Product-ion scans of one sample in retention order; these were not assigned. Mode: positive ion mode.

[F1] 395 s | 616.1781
616.1782: 100 | 567.0850: 8 | 558.1620: 18 | 557.1618: 30 | 551.4125: 9 | 545.3284: 8 | 531.2437: 9 | 521.1917: 12 | 519.1642: 15 | 517.3342: 9 | 503.1995: 8 | 499.1404: 8 | 487.8359: 10 | 475.0088: 11 | 378.1764: 8 | 369.1962: 8 | 362.0202: 9 | 321.9890: 11 | 292.0945: 10 | 289.2172: 8 | 264.2600: 8 | 237.0931: 10 | 204.0849: 10 | 186.0735: 9 | 143.9812: 9 | 136.0760: 11 | 127.0684: 9 | 126.0531: 8

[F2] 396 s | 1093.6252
782.5599: 6 | 760.5804: 6 | 591.3228: 10 | 590.3253: 28 | 572.4803: 7 | 571.2715: 7 | 570.3533: 8 | 569.4124: 6 | 569.3418: 78 | 568.4249: 17 | 568.3386: 100 | 567.3223: 13 | 566.3207: 19 | 565.5242: 6 | 550.3450: 10 | 544.3365: 12 | 531.2463: 6 | 526.2892: 10 | 523.3608: 6 | 521.2982: 7 | 520.3511: 8 | 385.2761: 6 | 362.2738: 7 | 184.0727: 6 | 171.1230: 7 | 155.0486: 7 | 146.9807: 8 | 104.1071: 12

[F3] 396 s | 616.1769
616.1741: 100 | 614.1984: 19 | 589.1854: 13 | 558.1741: 23 | 557.1596: 53 | 556.1719: 13 | 504.3414: 12 | 496.1740: 13 | 462.9941: 14 | 448.1740: 11 | 409.1191: 19 | 397.1342: 12 | 383.1992: 11 | 368.1964: 12 | 339.2834: 15 | 292.0980: 16 | 282.2819: 15 | 274.0901: 14 | 264.2666: 15 | 259.9862: 12 | 252.9731: 14 | 244.8848: 11 | 238.9609: 11 | 211.0267: 16 | 186.0746: 14 | 116.0708: 11 | 98.0643: 16 | 86.0954: 11

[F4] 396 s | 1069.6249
864.8207: 9 | 676.4176: 8 | 591.3333: 21 | 570.3420: 15 | 570.2662: 15 | 569.3413: 34 | 568.3411: 46 | 567.3267: 8 | 566.3439: 15 | 566.3159: 24 | 549.3095: 8 | 549.0906: 10 | 548.2786: 15 | 545.3438: 41 | 544.4470: 9 | 544.3416: 100 | 542.3250: 9 | 522.1609: 9 | 521.3618: 8 | 408.6609: 10 | 364.1225: 9 | 354.1848: 9 | 319.1987: 8 | 247.1297: 8 | 236.9922: 10 | 199.0419: 11 | 184.0713: 9 | 104.1058: 8

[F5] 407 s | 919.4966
754.5938: 19 | 738.3712: 18 | 728.6019: 23 | 709.5915: 18 | 657.0765: 19 | 566.5435: 23 | 565.1974: 19 | 549.5484: 18 | 547.3538: 19 | 532.5408: 19 | 519.3596: 22 | 518.3265: 51 | 518.2792: 25 | 497.3519: 18 | 496.3815: 22 | 496.3436: 32 | 368.1471: 19 | 367.1318: 35 | 366.1402: 100 | 292.1017: 82 | 288.7845: 22 | 281.2471: 21 | 275.1235: 23 | 274.0862: 52 | 255.1305: 26 | 205.0894: 20 | 204.0861: 42 | 104.1054: 23

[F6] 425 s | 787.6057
784.5922: 7 | 748.4854: 4 | 746.0401: 4 | 727.5330: 5 | 651.5336: 22 | 649.5073: 6 | 632.5360: 5 | 601.5159: 4 | 568.1884: 4 | 549.0763: 4 | 455.2970: 6 | 364.1451: 5 | 354.2845: 7 | 341.3030: 8 | 282.2750: 5 | 267.2704: 5 | 262.2571: 4 | 215.0538: 5 | 185.0778: 8 | 184.0734: 100 | 163.0171: 4 | 146.9854: 5 | 139.1189: 6 | 135.1177: 5 | 119.0840: 4 | 104.1053: 14 | 95.0845: 6 | 93.0685: 5

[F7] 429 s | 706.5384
706.5367: 20 | 584.9507: 9 | 556.3099: 9 | 496.3281: 10 | 485.1082: 10 | 393.2369: 9 | 390.9067: 9 | 389.2038: 11 | 385.2443: 11 | 307.1850: 12 | 274.0914: 12 | 259.0123: 10 | 242.2814: 16 | 237.1081: 10 | 217.1194: 13 | 210.1178: 9 | 186.0760: 10 | 185.0766: 12 | 184.0715: 100 | 177.1162: 11 | 172.0341: 9 | 170.0738: 11 | 169.0540: 13 | 166.0640: 12 | 138.0516: 14 | 125.0016: 10 | 121.0246: 12 | 111.1112: 10

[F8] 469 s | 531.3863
531.3883: 100 | 524.5164: 5 | 511.2396: 9 | 495.2533: 10 | 479.3468: 6 | 468.1023: 8 | 445.0233: 7 | 443.2090: 13 | 416.2504: 7 | 382.0249: 12 | 368.3794: 5 | 367.2395: 9 | 367.1900: 9 | 361.7782: 8 | 354.2371: 7 | 297.2334: 10 | 296.9867: 7 | 295.8231: 5 | 264.2705: 11 | 253.1564: 9 | 242.1116: 5 | 184.0756: 4 | 144.1268: 10 | 143.0145: 11 | 138.0518: 6 | 120.9657: 8 | 117.0752: 14 | 89.0043: 12

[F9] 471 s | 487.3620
487.3599: 100 | 485.3412: 5 | 479.3513: 5 | 423.6973: 6 | 391.4028: 7 | 387.2647: 5 | 385.2137: 6 | 378.7103: 8 | 369.3989: 4 | 351.2095: 5 | 341.2341: 4 | 340.9147: 5 | 312.9857: 6 | 305.0292: 5 | 256.0938: 6 | 173.0580: 9 | 133.0622: 8 | 119.0820: 6 | 118.1057: 7 | 105.0711: 7

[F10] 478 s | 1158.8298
936.7947: 6 | 804.5177: 6 | 782.5663: 55 | 766.5403: 8 | 760.5907: 7 | 759.5623: 7 | 758.7561: 6 | 758.5603: 21 | 757.7966: 6 | 757.7598: 8 | 757.5544: 51 | 756.5522: 100 | 755.9005: 6 | 755.6135: 8 | 755.5231: 8 | 754.5412: 18 | 753.6450: 6 | 753.5904: 14 | 749.0408: 6 | 700.0142: 6 | 697.4776: 9 | 603.5739: 6 | 584.8461: 6 | 565.1887: 6 | 379.8834: 7 | 366.1307: 7 | 204.0822: 7 | 184.0731: 6

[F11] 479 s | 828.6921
812.6736: 13 | 811.6855: 40 | 810.6834: 52 | 773.5081: 24 | 697.4803: 18 | 649.6328: 41 | 649.5224: 19 | 648.6246: 60 | 633.6370: 13 | 632.6346: 31 | 631.6224: 46 | 630.6159: 100 | 630.3987: 12 | 618.6150: 29 | 425.2676: 21 | 425.2172: 19 | 388.1181: 14 | 282.2802: 27 | 266.2828: 12 | 265.2700: 25 | 264.2684: 77 | 262.1898: 14 | 253.2665: 20 | 252.2682: 36 | 184.0736: 32 | 158.1257: 13 | 115.0729: 12 | 91.0432: 12

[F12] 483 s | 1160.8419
814.5218: 4 | 809.6558: 4 | 788.1594: 3 | 787.6293: 4 | 785.5651: 5 | 784.6885: 4 | 784.5743: 15 | 783.6924: 5 | 783.6780: 3 | 783.5692: 41 | 782.5656: 100 | 780.4491: 3 | 760.5919: 4 | 757.5526: 3 | 756.6430: 4 | 756.5508: 9 | 754.6019: 4 | 753.5953: 3 | 752.5585: 3 | 734.5665: 4 | 729.8079: 3 | 728.5196: 4 | 724.4923: 4 | 723.4904: 11 | 658.6470: 3 | 367.1440: 4 | 284.2924: 4 | 184.0722: 5

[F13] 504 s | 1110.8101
785.5997: 4 | 785.5609: 8 | 784.5699: 18 | 783.5683: 54 | 782.8619: 3 | 782.5678: 100 | 781.2776: 3 | 767.7460: 3 | 757.6777: 4 | 757.5523: 6 | 756.5481: 6 | 723.4913: 6 | 600.5059: 3 | 491.2668: 3 | 313.1440: 4

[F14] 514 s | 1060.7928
873.6348: 6 | 808.5762: 7 | 783.5651: 6 | 782.5491: 7 | 782.4445: 7 | 760.8159: 7 | 760.5417: 7 | 758.5570: 14 | 757.6879: 6 | 757.5543: 70 | 756.5532: 100 | 755.5956: 6 | 754.5812: 13 | 754.5490: 17 | 754.0102: 6 | 753.5731: 16 | 698.5756: 8 | 697.4832: 14 | 657.2338: 7 | 632.1362: 6 | 574.4794: 10 | 533.7207: 6 | 275.1006: 6 | 274.1157: 7 | 262.2410: 7 | 204.0894: 6 | 186.0898: 7 | 184.0726: 6

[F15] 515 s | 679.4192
679.4167: 100 | 677.4876: 7 | 677.4072: 11 | 677.3479: 6 | 668.0264: 6 | 663.4463: 12 | 609.5264: 6 | 594.9019: 6 | 508.2457: 7 | 463.4301: 7 | 394.3259: 6 | 394.2707: 7 | 373.2136: 7 | 350.2524: 7 | 332.2241: 6 | 324.1827: 6 | 323.1867: 6 | 321.2438: 9 | 314.2985: 5 | 309.2897: 7 | 308.1301: 5 | 277.2147: 6 | 243.2821: 7 | 208.1086: 7 | 185.0688: 6 | 184.0751: 14 | 107.0547: 9 | 101.1032: 8

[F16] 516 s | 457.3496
457.3500: 100 | 455.2715: 7 | 445.6984: 4 | 429.4035: 5 | 380.3325: 7 | 345.2370: 10 | 331.3370: 8 | 292.1249: 6 | 287.1552: 10 | 273.2277: 9 | 273.0799: 7 | 201.0097: 6 | 199.0052: 8 | 195.9798: 9 | 185.1174: 5 | 181.2353: 4 | 179.0129: 9 | 164.0211: 7 | 147.1132: 8 | 124.1122: 8 | 109.0487: 4 | 106.1311: 6

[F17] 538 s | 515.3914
515.3904: 100 | 513.4984: 8 | 513.3903: 7 | 513.3318: 5 | 512.5079: 7 | 512.0580: 5 | 493.8123: 6 | 478.4377: 9 | 478.3142: 11 | 358.1915: 6 | 325.0999: 8 | 295.2251: 13 | 283.2546: 9 | 272.1578: 8 | 261.1093: 6 | 257.2689: 10 | 256.2655: 13 | 223.0650: 8 | 205.1200: 8 | 195.0600: 14 | 186.0708: 10 | 143.0145: 14 | 137.1331: 12 | 120.0623: 5 | 84.0438: 9

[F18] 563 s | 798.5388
798.5358: 50 | 796.5416: 23 | 756.5066: 22 | 755.5928: 18 | 755.5005: 30 | 656.5665: 18 | 655.5448: 40 | 654.5474: 83 | 653.5407: 40 | 649.5243: 17 | 601.5377: 17 | 356.2971: 22 | 266.2637: 20 | 184.0722: 100 | 175.1533: 17 | 164.9566: 20 | 164.0085: 44 | 162.9534: 24 | 148.0838: 19 | 146.9843: 28 | 144.0573: 18 | 121.1054: 19 | 116.9396: 20 | 107.0854: 19 | 93.0665: 17 | 91.0581: 19 | 86.0934: 26 | 80.0538: 17

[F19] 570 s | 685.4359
685.4346: 100 | 683.3898: 7 | 679.4616: 9 | 665.4664: 9 | 664.4565: 7 | 609.4062: 6 | 607.3848: 4 | 557.5217: 6 | 552.3986: 8 | 548.5276: 11 | 531.3453: 7 | 524.4852: 5 | 503.3290: 6 | 497.2769: 10 | 496.2940: 8 | 445.2797: 5 | 439.7682: 6 | 390.2556: 5 | 387.2338: 7 | 347.2387: 5 | 264.2766: 7 | 259.1698: 9 | 244.2913: 5 | 233.1826: 12 | 184.0726: 9 | 169.8462: 4 | 99.0868: 10

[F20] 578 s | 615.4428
615.4437: 100 | 613.5420: 9 | 613.3598: 11 | 612.6019: 8 | 611.8937: 12 | 605.9631: 10 | 537.7182: 10 | 527.5337: 8 | 509.1105: 10 | 435.4589: 13 | 429.2671: 9 | 421.2490: 8 | 355.0676: 13 | 345.3142: 8 | 343.2524: 11 | 341.3657: 14 | 341.1857: 13 | 312.3032: 13 | 310.3355: 8 | 283.1738: 10 | 227.1205: 16 | 175.1376: 8 | 175.0955: 12 | 157.1021: 10 | 135.1175: 12 | 133.0917: 11 | 131.0654: 10 | 85.1003: 12

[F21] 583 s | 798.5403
798.5403: 100 | 759.5200: 10 | 758.5063: 11 | 757.5103: 20 | 756.4987: 21 | 755.6700: 11 | 755.5901: 10 | 755.4941: 56 | 755.4386: 11 | 749.2916: 10 | 664.4501: 16 | 658.5193: 13 | 657.5219: 19 | 655.5493: 12 | 654.5592: 21 | 653.5494: 20 | 613.6065: 11 | 609.3828: 12 | 487.2262: 23 | 445.2718: 11 | 385.2796: 12 | 215.1761: 10 | 184.0743: 69 | 165.9360: 10 | 164.0083: 42 | 162.9663: 10 | 145.9965: 17 | 121.1056: 9

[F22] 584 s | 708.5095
706.5179: 12 | 706.4388: 10 | 705.4278: 8 | 665.4305: 10 | 664.4603: 26 | 663.4569: 33 | 608.4034: 30 | 607.3984: 27 | 565.5470: 9 | 561.4605: 9 | 551.3860: 9 | 551.3240: 31 | 539.3284: 8 | 500.9313: 10 | 495.2679: 19 | 484.2505: 9 | 439.1982: 9 | 306.2173: 11 | 306.1741: 9 | 185.0735: 31 | 184.0732: 100 | 143.0761: 13 | 137.1120: 11 | 131.0311: 10 | 117.0880: 11 | 98.9817: 8 | 87.0570: 14 | 87.0422: 9

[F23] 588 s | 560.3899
560.3875: 100 | 557.4297: 10 | 516.3270: 10 | 515.3240: 10 | 501.4477: 11 | 500.3687: 15 | 498.5052: 13 | 450.2759: 11 | 449.2674: 10 | 448.2605: 16 | 439.0547: 11 | 424.0037: 8 | 405.2318: 8 | 388.2472: 20 | 323.8319: 11 | 305.1630: 11 | 288.1227: 9 | 281.2905: 10 | 276.1225: 10 | 254.1413: 21 | 236.1206: 10 | 230.1173: 8 | 208.1344: 17 | 190.1393: 15 | 166.0897: 11 | 144.0288: 11 | 136.0750: 10 | 121.0968: 11

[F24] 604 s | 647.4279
645.4916: 100 | 631.6183: 10 | 622.6652: 14 | 538.3039: 10 | 495.3189: 15 | 486.3481: 9 | 471.5270: 12 | 434.3190: 10 | 415.2649: 12 | 400.2371: 9 | 363.1401: 10 | 341.2996: 11 | 294.2929: 10 | 283.2842: 11 | 279.1906: 15 | 269.2204: 10 | 265.2685: 13 | 264.2660: 42 | 235.1257: 28 | 229.1352: 17 | 197.0553: 11 | 191.1400: 10 | 158.1028: 12 | 157.1221: 17 | 157.0996: 15 | 102.1271: 9 | 91.0525: 15 | 64.9701: 10

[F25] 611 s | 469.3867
469.3860: 100 | 467.5482: 3 | 467.3755: 3 | 467.2895: 2 | 466.7139: 3 | 425.2860: 6 | 416.3557: 4 | 408.0580: 4 | 407.9777: 5 | 368.3868: 5 | 346.7234: 4 | 325.8456: 3 | 287.9643: 4 | 287.1721: 6 | 271.1125: 5 | 267.0333: 4 | 261.8162: 4 | 214.0463: 4 | 152.1464: 5 | 150.1010: 5

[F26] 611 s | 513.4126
513.4097: 100 | 511.7158: 5 | 511.4011: 6 | 471.7778: 7 | 469.3630: 9 | 469.3147: 5 | 465.3621: 7 | 464.4192: 4 | 448.2873: 5 | 444.8050: 6 | 443.9669: 5 | 424.1799: 8 | 387.3739: 8 | 363.7923: 6 | 357.2664: 8 | 311.2961: 5 | 291.1846: 9 | 285.2653: 8 | 283.3146: 10 | 283.2596: 7 | 273.8063: 5 | 257.2624: 6 | 257.2113: 7 | 256.2667: 10 | 253.1468: 5 | 195.1376: 6 | 147.0408: 7 | 133.0896: 7

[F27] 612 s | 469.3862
469.3855: 100 | 466.5443: 4 | 461.2889: 4 | 452.3372: 5 | 431.3709: 4 | 418.1466: 5 | 379.0236: 5 | 330.3755: 5 | 255.2832: 3 | 254.2408: 4 | 239.1610: 4 | 140.9821: 6 | 139.0697: 4 | 129.0503: 5 | 125.0975: 4 | 123.0494: 5

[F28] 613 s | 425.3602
425.3597: 100 | 423.4558: 5 | 420.4668: 4 | 419.2489: 7 | 403.9327: 7 | 324.3253: 9 | 296.2575: 5 | 294.1808: 8 | 254.9435: 11 | 243.0560: 10 | 221.1157: 6 | 213.0471: 6 | 203.0186: 7 | 148.9756: 6

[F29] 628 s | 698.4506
698.4411: 9 | 601.3912: 7 | 561.5209: 35 | 561.4628: 8 | 462.2970: 11 | 438.3002: 7 | 436.2845: 7 | 390.2723: 9 | 366.7931: 8 | 364.2596: 48 | 340.2937: 12 | 339.2892: 100 | 313.3116: 14 | 313.2697: 39 | 310.3318: 9 | 310.1708: 8 | 306.2969: 8 | 295.2619: 8 | 287.6838: 10 | 279.2653: 26 | 265.2460: 9 | 230.1441: 8 | 221.1890: 9 | 203.1230: 12 | 164.0056: 8 | 121.1036: 9 | 117.0879: 8 | 79.9719: 12

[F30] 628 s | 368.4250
368.4243: 100 | 366.4100: 5 | 365.7635: 5 | 352.3993: 3 | 351.1913: 5 | 349.3199: 7 | 325.3295: 14 | 324.9354: 4 | 324.3277: 12 | 323.7576: 5 | 286.0856: 4 | 285.2994: 3 | 284.2930: 5 | 268.2762: 4 | 267.2580: 5 | 265.2664: 3 | 254.2809: 4 | 184.0726: 5 | 176.1418: 4 | 150.0672: 4 | 137.1310: 4 | 136.0391: 6 | 124.9999: 6 | 112.0018: 3 | 109.1176: 5 | 95.0835: 3 | 84.0822: 6

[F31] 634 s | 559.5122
559.5132: 100 | 557.4551: 6 | 557.3665: 9 | 556.7339: 3 | 555.7026: 4 | 554.5176: 5 | 534.3193: 4 | 527.3121: 4 | 520.2697: 5 | 519.5490: 6 | 515.3059: 11 | 503.3253: 7 | 457.2830: 5 | 448.4615: 4 | 419.2300: 4 | 389.2441: 3 | 383.9637: 4 | 357.1742: 6 | 312.3650: 3 | 311.2979: 6 | 293.3613: 4 | 263.1190: 7 | 203.1845: 6 | 117.0831: 6 | 87.0418: 5 | 84.9532: 5

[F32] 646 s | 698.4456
698.4373: 8 | 573.3673: 8 | 561.5227: 30 | 462.2928: 7 | 431.2822: 8 | 392.2947: 9 | 390.2769: 11 | 372.2795: 8 | 365.2671: 8 | 364.2628: 31 | 340.2931: 14 | 339.2868: 100 | 313.2695: 31 | 307.3025: 8 | 293.2086: 9 | 287.1878: 7 | 279.2652: 8 | 266.2974: 8 | 261.2668: 7 | 248.1482: 9 | 229.1380: 8 | 206.1353: 8 | 205.1162: 8 | 200.1191: 8 | 157.1252: 7 | 135.1194: 8 | 131.0373: 8 | 115.0744: 7

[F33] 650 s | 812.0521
812.0610: 49 | 810.5134: 62 | 809.5737: 46 | 808.5762: 70 | 795.6895: 39 | 749.6367: 23 | 746.5083: 24 | 743.5262: 25 | 633.6331: 43 | 548.4740: 24 | 519.8586: 23 | 429.2788: 25 | 325.1525: 21 | 313.7165: 22 | 287.6862: 25 | 287.1781: 22 | 273.1941: 25 | 261.1769: 35 | 258.1617: 40 | 229.1412: 54 | 215.1406: 28 | 203.1269: 73 | 200.1194: 99 | 184.0729: 100 | 175.1335: 31 | 145.0897: 22 | 115.0777: 28 | 87.0441: 55

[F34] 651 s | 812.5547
812.5475: 25 | 810.5877: 40 | 810.5283: 11 | 795.6800: 10 | 794.6940: 11 | 633.6279: 11 | 632.6270: 9 | 627.5185: 24 | 583.8727: 9 | 345.7272: 10 | 341.3097: 15 | 319.2146: 13 | 313.1974: 11 | 287.6819: 10 | 286.1748: 9 | 270.2285: 11 | 261.1706: 10 | 258.1629: 28 | 233.1710: 15 | 229.1424: 25 | 207.9981: 10 | 203.1269: 11 | 201.1161: 16 | 200.1209: 25 | 185.1195: 11 | 184.0732: 100 | 115.0766: 9 | 87.0442: 30

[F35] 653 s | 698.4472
698.4499: 13 | 644.9040: 8 | 566.7863: 8 | 561.6254: 10 | 561.5266: 29 | 530.5195: 7 | 503.3189: 8 | 464.3166: 7 | 462.2912: 12 | 390.2773: 11 | 370.7214: 9 | 368.9744: 8 | 367.3152: 8 | 364.2606: 41 | 340.2938: 8 | 339.3397: 20 | 339.2879: 100 | 313.2724: 46 | 311.2516: 8 | 305.2857: 7 | 301.2183: 8 | 297.3530: 8 | 265.2514: 9 | 203.1260: 7 | 200.1256: 12 | 151.1133: 7 | 87.0433: 8 | 71.9245: 8

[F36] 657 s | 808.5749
808.5768: 34 | 805.5338: 14 | 805.5091: 15 | 805.4051: 12 | 720.4666: 10 | 668.5482: 12 | 654.6410: 12 | 628.5353: 11 | 625.5125: 13 | 492.3094: 11 | 478.3183: 14 | 447.2888: 10 | 337.2092: 13 | 313.1886: 11 | 287.1778: 12 | 263.1776: 11 | 261.1677: 10 | 229.1432: 14 | 207.9960: 23 | 203.1285: 34 | 200.1217: 27 | 184.1093: 11 | 184.0730: 100 | 157.1241: 10 | 146.9825: 10 | 111.0942: 10 | 100.0860: 10 | 87.0420: 10

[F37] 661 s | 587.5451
587.5442: 100 | 586.0308: 3 | 585.6122: 3 | 585.4583: 5 | 584.2468: 6 | 577.8834: 3 | 545.6182: 5 | 545.2282: 4 | 544.8477: 4 | 529.3459: 4 | 459.3204: 4 | 441.2799: 5 | 435.0924: 4 | 389.1426: 3 | 300.3173: 4 | 293.1267: 3 | 281.2960: 4 | 272.0809: 6 | 249.1888: 4 | 207.0966: 5 | 199.1305: 5 | 191.1860: 6 | 117.0940: 5

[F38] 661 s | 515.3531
515.3537: 100 | 513.5029: 7 | 513.4074: 20 | 513.3110: 10 | 513.2705: 7 | 510.9133: 7 | 508.3375: 6 | 469.3129: 16 | 421.0558: 11 | 418.4127: 8 | 417.1207: 5 | 401.3339: 10 | 399.2936: 10 | 381.7976: 5 | 379.7766: 8 | 309.8129: 7 | 289.1276: 15 | 284.2610: 8 | 283.2679: 15 | 275.2773: 9 | 267.1263: 14 | 256.2610: 13 | 233.0810: 12 | 231.7809: 8 | 227.1287: 12 | 133.9733: 14 | 91.0521: 9 | 74.9374: 12

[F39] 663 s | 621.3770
621.3751: 17 | 619.4757: 11 | 619.3651: 100 | 618.9069: 13 | 618.5558: 10 | 618.4223: 13 | 618.3828: 14 | 573.9936: 11 | 573.3556: 10 | 570.6219: 9 | 555.3823: 9 | 553.5011: 13 | 553.3873: 10 | 523.1879: 8 | 515.3152: 8 | 437.1661: 9 | 388.8035: 9 | 340.3569: 15 | 316.1799: 16 | 313.1789: 46 | 311.2998: 9 | 263.2271: 14 | 263.1967: 24 | 224.1796: 10 | 165.0922: 8 | 105.0025: 24 | 99.1163: 13 | 90.0953: 12

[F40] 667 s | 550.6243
550.6287: 32 | 548.3358: 3 | 547.3308: 5 | 517.2120: 4 | 509.3398: 5 | 505.3459: 4 | 452.2354: 5 | 410.3702: 4 | 363.2049: 5 | 331.2068: 4 | 315.1837: 5 | 314.1878: 16 | 313.2527: 8 | 313.1809: 100 | 312.1736: 4 | 311.7452: 5 | 298.3584: 3 | 296.3223: 5 | 264.1986: 6 | 263.1988: 8 | 242.2848: 5 | 235.1625: 6 | 234.1637: 5 | 224.2242: 5 | 163.8582: 3 | 147.0842: 4 | 133.0873: 6 | 94.9515: 6

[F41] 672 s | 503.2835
503.2840: 100 | 501.5271: 4 | 501.4232: 8 | 501.3837: 8 | 501.3429: 9 | 500.2058: 4 | 460.2851: 7 | 459.2963: 8 | 458.2841: 6 | 457.3301: 7 | 457.2668: 20 | 437.2608: 8 | 411.2679: 7 | 399.2419: 16 | 353.2380: 6 | 350.1625: 6 | 343.1674: 10 | 310.1883: 10 | 301.1214: 5 | 193.0436: 8 | 189.0104: 10 | 167.0695: 11

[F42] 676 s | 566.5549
564.5986: 10 | 549.5549: 6 | 548.5436: 7 | 530.5325: 8 | 524.3668: 7 | 328.3376: 8 | 313.3342: 6 | 312.3212: 7 | 311.3180: 9 | 310.3053: 27 | 309.3325: 8 | 308.2947: 13 | 299.3417: 7 | 299.3112: 8 | 285.3061: 7 | 284.2908: 7 | 283.2774: 24 | 282.2798: 20 | 281.3008: 10 | 265.3020: 10 | 264.3218: 8 | 264.2691: 100 | 264.1829: 14 | 253.2611: 9 | 252.2683: 7 | 220.0678: 9 | 172.1206: 8 | 115.0751: 8

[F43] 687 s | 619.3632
619.3634: 100 | 617.5663: 14 | 617.5015: 6 | 617.4796: 9 | 617.4697: 8 | 617.3965: 8 | 617.2137: 10 | 616.5701: 30 | 615.5788: 11 | 615.4619: 10 | 595.3844: 8 | 594.8995: 12 | 586.5220: 8 | 574.3958: 6 | 573.3677: 8 | 573.3370: 10 | 532.6671: 6 | 516.0802: 6 | 469.3308: 10 | 344.2980: 10 | 334.1604: 7 | 313.1951: 7 | 282.2838: 9 | 265.2971: 14 | 264.2636: 18 | 262.2592: 9 | 253.2731: 16 | 200.0630: 18

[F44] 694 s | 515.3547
515.3560: 100 | 513.4175: 7 | 513.3479: 6 | 512.4943: 4 | 512.4088: 4 | 512.3773: 8 | 470.3629: 9 | 470.3126: 8 | 469.3159: 5 | 428.8643: 7 | 383.2575: 9 | 369.2077: 6 | 363.7816: 6 | 337.8166: 6 | 336.7980: 4 | 319.7955: 7 | 319.1560: 9 | 318.8151: 7 | 295.7171: 7 | 284.2658: 8 | 283.2577: 7 | 267.1082: 6 | 256.2711: 8 | 255.1720: 6 | 253.0995: 8 | 229.0844: 9 | 196.0690: 9 | 133.0897: 12

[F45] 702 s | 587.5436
587.5447: 100 | 585.5255: 6 | 585.4848: 6 | 585.4293: 9 | 585.2273: 5 | 584.8763: 7 | 584.5879: 4 | 580.8211: 4 | 579.0834: 5 | 578.4426: 4 | 567.2809: 7 | 567.0679: 5 | 554.4198: 7 | 541.4703: 8 | 534.3198: 7 | 516.3509: 6 | 511.4076: 6 | 480.9080: 4 | 452.9648: 9 | 451.2573: 7 | 323.1762: 12 | 283.2881: 7 | 220.9637: 10 | 211.1497: 11 | 207.1137: 12 | 193.0816: 5 | 190.1018: 7 | 145.8998: 7

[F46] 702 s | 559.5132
559.5158: 100 | 557.4805: 20 | 556.4437: 9 | 540.8645: 14 | 517.3677: 10 | 517.3316: 10 | 517.0016: 11 | 516.3012: 11 | 516.2199: 12 | 515.3238: 14 | 497.4339: 12 | 493.2840: 10 | 487.3374: 13 | 482.9022: 9 | 463.8944: 14 | 453.2695: 12 | 450.2823: 10 | 443.0270: 14 | 401.0949: 11 | 380.2958: 11 | 346.7513: 11 | 343.1701: 11 | 331.1907: 10 | 307.0549: 12 | 274.0748: 11 | 133.0867: 14 | 70.9046: 12 | 68.9679: 14

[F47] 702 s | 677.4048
677.4062: 100 | 675.4597: 28 | 675.3750: 9 | 675.3234: 11 | 672.4955: 9 | 655.7749: 8 | 648.6119: 10 | 620.4177: 8 | 620.3682: 12 | 616.6044: 9 | 616.5568: 9 | 611.7291: 12 | 593.3680: 7 | 578.4808: 8 | 549.2878: 10 | 545.4138: 13 | 536.5046: 10 | 457.2777: 11 | 447.3387: 7 | 364.2532: 9 | 352.2252: 10 | 313.2829: 8 | 287.1471: 10 | 266.2789: 7 | 261.2588: 13 | 257.1432: 16 | 225.0722: 8 | 142.9495: 8

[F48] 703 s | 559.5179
559.5204: 100 | 557.5543: 6 | 557.4606: 8 | 557.4059: 9 | 536.8856: 9 | 526.4080: 5 | 520.4684: 7 | 516.8738: 7 | 516.3226: 6 | 515.3165: 14 | 514.4498: 10 | 489.2161: 8 | 476.0627: 7 | 469.3250: 9 | 457.2636: 6 | 399.2365: 7 | 356.7111: 10 | 353.1869: 7 | 319.1527: 8 | 304.2939: 9 | 264.3024: 6 | 243.2763: 9 | 223.9833: 11 | 200.9536: 7 | 137.0518: 7 | 117.9589: 9 | 114.0877: 7 | 97.0966: 6

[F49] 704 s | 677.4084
677.4072: 100 | 675.5343: 7 | 675.3431: 10 | 674.5117: 8 | 647.7810: 14 | 643.5482: 9 | 640.9186: 9 | 622.4088: 14 | 616.5656: 8 | 584.9473: 8 | 564.4284: 10 | 545.0089: 8 | 518.1445: 9 | 516.5530: 9 | 491.5183: 9 | 474.5372: 11 | 364.2608: 13 | 357.1542: 11 | 342.2192: 9 | 314.2814: 11 | 313.2849: 11 | 313.2603: 12 | 311.0932: 7 | 279.2641: 9 | 279.1547: 9 | 257.0237: 11 | 159.1372: 11 | 150.0404: 11

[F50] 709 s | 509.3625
509.3587: 100 | 507.3300: 10 | 507.2910: 9 | 507.1926: 9 | 506.4184: 9 | 506.3234: 9 | 470.3772: 9 | 469.3778: 13 | 467.3534: 9 | 427.1733: 11 | 422.8090: 8 | 384.7098: 8 | 381.3213: 7 | 363.1931: 12 | 347.1266: 9 | 342.1778: 9 | 332.1803: 9 | 323.1166: 11 | 322.3414: 11 | 318.7791: 13 | 287.1785: 29 | 283.2641: 12 | 256.2491: 10 | 254.2388: 9 | 242.2783: 8 | 238.2481: 12 | 225.2371: 8 | 104.9690: 10

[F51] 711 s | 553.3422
553.3417: 35 | 551.6302: 54 | 551.5098: 15 | 551.4211: 11 | 551.3752: 10 | 550.7211: 15 | 550.6289: 100 | 550.4413: 9 | 530.3225: 14 | 516.3348: 10 | 514.9626: 12 | 514.7642: 9 | 510.3987: 11 | 509.2676: 14 | 373.9279: 9 | 359.3129: 10 | 341.3547: 10 | 338.7191: 9 | 329.1548: 10 | 327.2010: 19 | 314.1890: 10 | 313.3087: 9 | 313.1839: 11 | 247.0136: 10 | 203.1316: 11 | 177.1149: 9 | 133.0803: 14 | 87.0496: 16

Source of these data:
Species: Mus musculus
Acquired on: maXis
Run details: genotype: specific pathogen free; sex: female; extract: methanol-water (1:1); health: healthy; method: extraction methanol-water (1:1); C18 positive ESI
Study: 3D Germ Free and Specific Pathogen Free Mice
